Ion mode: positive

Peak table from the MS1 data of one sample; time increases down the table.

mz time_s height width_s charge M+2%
507.115 320 2.3e1 3 - -
191.148 321 3.5e1 3 - -
195.139 321 3.3e1 3 - -
137.105 322 5.1e0 4 - -
112.016 323 2.3e1 4 - -
186.959 324 3.3e1 20 - -
165.982 324 7.1e0 3 - -
158.008 325 2.1e1 5 - -
130.969 325 4.1e1 15 - -
116.970 325 5.7e0 5 - -
145.932 326 1.1e1 3 - -
142.964 326 1.1e1 6 - -
117.967 326 5.4e0 4 - -
117.939 326 5.1e0 6 - -
114.970 327 1.1e1 6 - -
155.004 328 3.8e1 7 - -
283.160 328 2.1e1 3 - -
128.954 329 4.7e1 39 - -
169.984 329 1.1e1 8 - -
139.961 329 7.1e0 3 - -
744.206 330 2.6e1 2 - -
112.016 330 2.0e1 7 - -
130.008 330 9.1e0 5 - -
111.525 330 6.1e0 6 - -
963.285 331 1.3e1 4 - -
491.132 331 9.1e0 4 - -
771.194 332 1.9e1 4 - -
100.507 332 1.3e1 6 - -
100.511 333 1.6e1 12 - -
185.987 333 1.5e1 5 - -
802.221 333 9.1e0 3 - -
128.952 334 3.9e1 14 - -
143.964 334 1.5e1 9 - -
595.304 334 1.8e1 3 - -
112.526 334 5.1e0 3 - -
115.966 335 1.7e1 17 - -
112.967 335 1.1e1 4 - -
107.070 335 5.1e0 5 - -
271.190 336 1.1e1 4 - -
158.007 337 2.4e1 13 - -
141.001 337 5.1e0 3 - -
154.998 338 3.2e1 6 - -
493.143 338 1.1e1 6 - -
102.014 338 8.1e0 11 - -
182.984 338 2.0e1 11 - -
110.022 338 1.4e1 4 - -
803.283 338 1.4e1 2 - -
659.207 339 4.2e1 3 - -
599.316 339 2.5e1 4 - -
177.059 341 7.1e0 4 - -
128.956 342 4.2e1 10 - -
117.964 342 9.1e0 7 - -
739.181 342 2.2e1 4 1 -
111.519 342 1.0e1 3 - -
145.934 343 1.4e1 4 - -
821.314 343 1.1e1 4 - -
201.010 343 1.9e1 5 - -
130.970 344 3.8e1 13 - -
207.159 345 1.1e1 3 - -
771.216 345 2.7e1 3 - -
112.016 347 2.6e1 7 - -
139.997 347 8.1e0 5 - -
331.088 347 4.3e1 3 - -
155.004 348 4.0e1 11 - -
102.013 348 6.8e0 6 - -
130.011 348 1.1e1 3 - -
309.231 348 6.3e0 4 - -
117.939 348 6.1e0 5 - -
116.973 349 5.1e0 10 - -
185.987 349 1.5e1 10 - -
156.966 349 9.8e0 4 - -
557.165 350 3.4e1 4 - -
111.985 350 1.8e1 4 - -
110.019 350 2.0e1 57 - -
115.967 350 1.4e1 12 - -
145.932 350 1.2e1 4 - -
112.020 351 2.1e1 6 - -
139.962 351 8.7e0 2 - -
241.889 351 7.1e0 4 - -
158.008 352 2.2e1 8 - -
182.981 353 1.9e1 7 - -
237.964 354 3.3e1 4 - -
775.214 354 3.0e1 5 1 -
139.042 354 2.7e1 3 - -
111.520 354 8.1e0 8 - -
130.971 355 3.5e1 3 - -
1292.512 355 6.1e0 4 - -
112.956 356 9.1e0 4 - -
241.885 357 7.3e0 4 - -
186.961 358 3.6e1 8 - -
745.200 358 1.9e1 4 - -
182.986 358 1.9e1 5 - -
115.969 358 1.4e1 7 - -
130.008 359 9.1e0 4 - -
100.509 360 1.7e1 5 - -
1705.996 360 8.1e0 5 - -
777.205 361 6.1e0 3 - -
126.966 362 8.6e0 5 - -
156.966 362 6.1e0 6 - -
130.012 362 1.2e1 6 - -
699.192 363 3.1e1 5 - -
139.990 363 1.1e1 4 - -
258.893 363 7.1e0 3 - -
153.011 363 5.1e0 5 - -
128.954 364 4.7e1 18 - -
776.206 364 2.5e1 4 - -
102.092 365 2.4e1 8 - -
143.963 365 1.3e1 5 - -
137.992 365 5.1e0 4 - -
100.509 368 1.3e1 6 - -
159.973 368 1.1e1 9 - -
114.971 368 1.0e1 10 - -
100.511 368 1.1e1 4 - -
102.096 369 2.2e1 11 - -
154.999 370 4.2e1 7 - -
111.518 370 1.0e1 3 - -
115.964 371 1.2e1 3 - -
111.985 374 1.8e1 3 - -
115.969 374 1.6e1 6 - -
111.521 374 1.0e1 7 - -
158.002 375 2.0e1 18 - -
102.016 376 1.3e1 9 - -
689.219 377 1.9e1 5 - -
613.147 378 9.1e0 3 - -
430.130 380 2.6e1 5 - -
102.093 381 2.6e1 6 - -
114.082 381 5.1e0 5 - -
186.957 382 3.0e1 4 - -
185.987 382 2.0e1 4 - -
159.968 382 1.7e1 4 - -
182.995 382 1.2e1 5 - -
171.996 382 1.1e1 7 - -
139.986 382 9.2e0 6 - -
155.004 383 3.1e1 4 - -
557.166 383 3.7e1 4 - -
146.985 383 5.1e0 3 - -
145.944 384 8.1e0 5 - -
796.256 385 2.4e1 4 - -
111.988 386 2.2e1 5 - -
241.890 386 1.3e1 10 - -
100.010 387 5.1e0 4 - -
115.970 388 1.5e1 7 - -
114.974 388 1.2e1 5 - -
171.153 388 6.1e0 3 - -
149.955 389 8.1e0 4 - -
147.974 389 5.1e0 8 - -
100.018 389 5.1e0 3 - -
186.963 390 3.1e1 6 - -
169.976 390 1.2e1 7 - -
112.962 390 1.1e1 4 - -
149.959 390 6.1e0 6 - -
112.520 391 7.1e0 5 - -
117.940 391 8.1e0 3 - -
143.963 392 1.4e1 8 - -
112.520 392 7.1e0 5 - -
147.974 393 5.1e0 8 - -
115.966 394 1.7e1 6 - -
102.011 394 1.0e1 6 - -
139.986 394 1.2e1 5 - -
155.004 395 3.6e1 13 - -
182.982 395 2.9e1 6 - -
102.091 395 2.0e1 3 - -
145.934 395 1.1e1 4 - -
149.958 396 8.1e0 4 - -
158.003 397 2.1e1 5 - -
549.301 397 1.4e1 4 - -
110.020 398 2.5e1 47 - -
102.094 398 2.0e1 12 1 -
114.973 398 1.5e1 4 - -
143.962 398 1.1e1 10 - -
124.953 398 5.1e0 3 - -
800.295 398 9.1e0 5 - -
113.015 398 9.1e0 4 - -
154.998 399 3.1e1 8 - -
201.013 399 2.3e1 9 - -
149.961 399 1.0e1 2 - -
111.517 400 1.0e1 4 - -
114.968 400 1.4e1 5 - -
112.959 400 1.3e1 5 - -
159.968 401 1.4e1 4 - -
156.972 402 7.8e0 4 - -
176.978 402 5.1e0 6 - -
241.890 402 1.5e1 5 - -
111.981 403 2.8e1 6 - -
112.017 403 3.1e1 41 - -
165.989 404 5.1e0 4 - -
111.519 406 1.3e1 6 - -
195.914 406 5.1e0 6 - -
100.014 407 9.1e0 8 - -
111.985 407 1.9e1 6 - -
115.968 408 1.8e1 3 - -
149.959 408 8.1e0 3 - -
1705.086 409 7.1e0 4 - -
356.103 409 6.1e0 3 - -
110.022 409 2.2e1 5 - -
113.024 409 5.1e0 3 - -
186.961 410 4.4e1 8 - -
117.965 410 8.2e0 3 - -
155.001 411 3.5e1 3 - -
185.989 411 1.2e1 6 - -
169.979 411 1.4e1 5 - -
114.972 412 1.2e1 16 - -
102.094 412 2.1e1 24 - -
171.993 413 8.8e0 6 - -
159.967 414 1.3e1 7 - -
285.178 414 7.1e0 4 - -
111.984 415 2.6e1 4 - -
102.017 415 7.5e0 3 - -
140.958 415 7.1e0 5 - -
130.011 415 9.2e0 3 - -
186.960 416 3.9e1 3 - -
201.011 416 3.0e1 11 - -
114.076 416 7.1e0 8 - -
165.994 416 5.1e0 5 - -
110.020 416 2.6e1 22 - -
100.008 416 5.1e0 6 - -
112.020 417 3.2e1 15 - -
113.015 418 7.1e0 11 - -
115.965 418 1.7e1 14 - -
111.985 419 2.1e1 4 - -
155.004 420 3.1e1 9 - -
102.016 421 1.0e1 6 - -
429.998 421 7.1e0 2 - -
182.988 422 3.0e1 6 - -
112.960 422 1.3e1 3 - -
186.965 422 3.7e1 7 - -
112.017 422 3.0e1 9 - -
111.520 422 1.1e1 8 - -
145.954 422 1.0e1 6 - -
171.144 422 6.1e0 7 - -
155.999 423 6.1e0 4 - -
159.970 423 1.3e1 4 - -
102.029 423 6.1e0 4 - -
199.990 423 5.2e0 5 - -
144.984 424 5.1e0 3 - -
143.959 425 1.1e1 4 - -
111.985 425 1.5e1 6 - -
307.094 426 1.3e1 2 - -
142.962 426 1.1e1 4 - -
713.225 426 5.1e0 5 - -
153.009 427 6.1e0 5 - -
137.995 427 5.1e0 5 - -
143.963 427 1.0e1 4 - -
140.999 427 5.1e0 3 - -
383.155 428 4.6e1 3 - -
158.011 428 1.6e1 3 - -
159.119 428 1.5e1 5 - -
374.291 428 2.7e1 4 - -
135.118 428 1.1e1 6 - -
267.077 429 2.2e1 4 - -
117.078 429 5.1e0 4 - -
311.223 429 1.9e1 3 - -
277.211 429 8.1e0 3 - -
424.155 430 1.2e1 5 - -
361.286 430 8.1e0 5 - -
184.977 430 6.0e0 3 - -
201.011 431 2.7e1 7 - -
257.197 431 2.6e1 4 - -
149.136 431 3.4e1 4 - -
385.159 432 4.5e1 3 - -
360.279 432 3.5e1 5 - -
307.100 432 2.2e1 3 - -
130.010 432 1.1e1 8 - -
102.016 432 8.5e0 6 - -
236.945 433 8.1e0 3 - -
241.891 434 1.3e1 8 - -
102.125 434 6.1e0 4 - -
158.007 434 1.6e1 5 - -
114.972 434 1.3e1 3 - -
676.254 434 8.1e0 5 - -
149.955 434 6.1e0 4 - -
115.967 435 2.4e1 7 - -
110.022 435 2.0e1 7 - -
112.965 435 1.2e1 11 - -
156.971 435 1.2e1 4 - -
185.986 436 1.7e1 8 - -
143.970 436 1.2e1 5 - -
117.962 436 9.2e0 4 - -
137.957 436 5.1e0 4 - -
274.864 437 5.1e0 5 - -
130.972 437 4.1e1 2 - -
111.985 439 1.8e1 8 - -
199.994 439 5.1e0 4 - -
142.968 440 1.6e1 9 - -
201.014 440 2.5e1 5 - -
528.167 440 2.2e1 9 - -
107.074 440 7.1e0 7 - -
155.004 441 3.8e1 10 - -
114.965 441 9.0e0 4 - -
117.932 441 5.1e0 5 - -
112.017 441 4.1e1 12 - -
169.981 442 1.4e1 4 - -
110.020 442 2.4e1 22 - -
112.522 443 8.1e0 5 - -
127.041 443 5.2e0 5 - -
140.999 444 9.1e0 2 - -
158.006 444 2.7e1 7 - -
201.013 446 3.0e1 9 - -
111.521 446 1.1e1 19 - -
112.965 447 8.8e0 5 - -
201.010 448 2.7e1 7 - -
183.990 448 7.1e0 4 - -
100.510 450 2.2e1 31 - -
159.971 450 1.2e1 5 - -
102.091 451 2.5e1 5 - -
155.998 451 7.2e0 5 - -
102.028 451 6.1e0 5 - -
348.274 452 9.1e0 3 - -
128.952 453 4.1e1 5 - -
213.152 453 2.2e1 3 - -
165.132 453 3.8e1 4 - -
367.160 453 1.6e1 4 - -
165.128 454 3.1e1 7 - -
323.080 454 1.5e1 4 - -
348.285 454 1.3e1 3 - -
718.434 454 7.4e0 5 - -
284.078 454 5.1e0 2 - -
100.012 454 7.0e0 7 - -
324.083 454 6.1e0 7 - -
267.069 455 2.6e1 5 - -
715.409 455 4.6e1 5 - -
102.016 455 9.1e0 3 - -
195.594 455 7.1e0 4 - -
111.083 456 8.1e0 8 - -
169.982 457 1.2e1 8 - -
113.016 457 8.1e0 5 - -
354.250 457 2.7e1 5 - -
159.122 457 2.2e1 7 - -
167.143 457 1.4e1 3 - -
308.074 457 1.1e1 5 - -
112.956 457 9.1e0 3 - -
717.404 458 4.1e1 4 - -
133.103 458 2.6e1 6 - -
348.277 458 2.5e1 3 - -
145.955 458 1.0e1 2 - -
719.417 458 2.8e1 3 - -
177.130 458 2.8e1 6 - -
102.094 458 2.1e1 30 - -
109.101 458 9.7e0 3 - -
121.105 459 1.3e1 3 - -
107.090 459 9.1e0 5 - -
112.966 460 1.3e1 7 - -
112.519 460 7.1e0 4 - -
268.083 461 1.9e1 5 - -
143.964 461 1.3e1 4 - -
101.010 461 5.1e0 5 - -
111.987 462 2.2e1 8 - -
270.094 462 1.7e1 4 - -
273.080 462 1.4e1 3 - -
105.071 462 7.1e0 2 - -
171.154 462 5.1e0 6 - -
102.015 463 8.4e0 5 - -
137.137 463 1.7e1 4 - -
119.090 463 1.1e1 4 - -
483.239 464 4.1e1 4 - -
135.122 464 1.5e1 4 - -
267.118 464 1.4e1 3 - -
297.092 465 6.3e0 4 - -
159.967 465 1.6e1 5 - -
117.956 465 1.1e1 5 - -
185.987 465 1.0e1 4 - -
121.112 465 8.1e0 3 - -
130.013 465 8.1e0 7 - -
100.013 467 7.1e0 11 - -
186.961 468 4.1e1 10 - -
112.019 469 3.9e1 29 - -
128.953 469 4.7e1 4 - -
201.010 470 2.7e1 8 - -
112.961 470 1.4e1 3 - -
158.004 470 1.7e1 12 - -
142.971 470 1.1e1 7 - -
144.985 470 5.1e0 7 - -
172.003 471 1.2e1 4 - -
113.017 471 6.4e0 3 - -
125.964 471 5.1e0 3 - -
186.965 471 3.8e1 12 - -
143.963 471 1.8e1 7 - -
182.985 472 2.6e1 9 - -
114.970 472 1.2e1 8 - -
567.330 473 2.9e1 4 - -
100.512 473 1.7e1 7 - -
485.296 473 1.2e1 2 - -
149.959 473 7.1e0 6 - -
111.521 475 1.6e1 16 - -
275.209 475 7.1e0 2 - -
636.235 475 1.1e1 7 - -
112.523 475 6.1e0 4 - -
110.518 475 5.1e0 3 - -
112.016 476 4.1e1 14 - -
149.953 476 1.1e1 4 - -
110.020 478 2.4e1 18 - -
156.988 478 1.1e1 2 - -
513.303 478 9.1e0 9 - -
139.993 478 1.5e1 11 - -
485.296 478 1.1e1 8 - -
638.241 479 4.3e1 3 - -
680.255 479 5.1e0 4 - -
567.331 480 4.6e1 4 - -
301.258 480 3.5e1 10 - -
639.253 480 2.6e1 6 - -
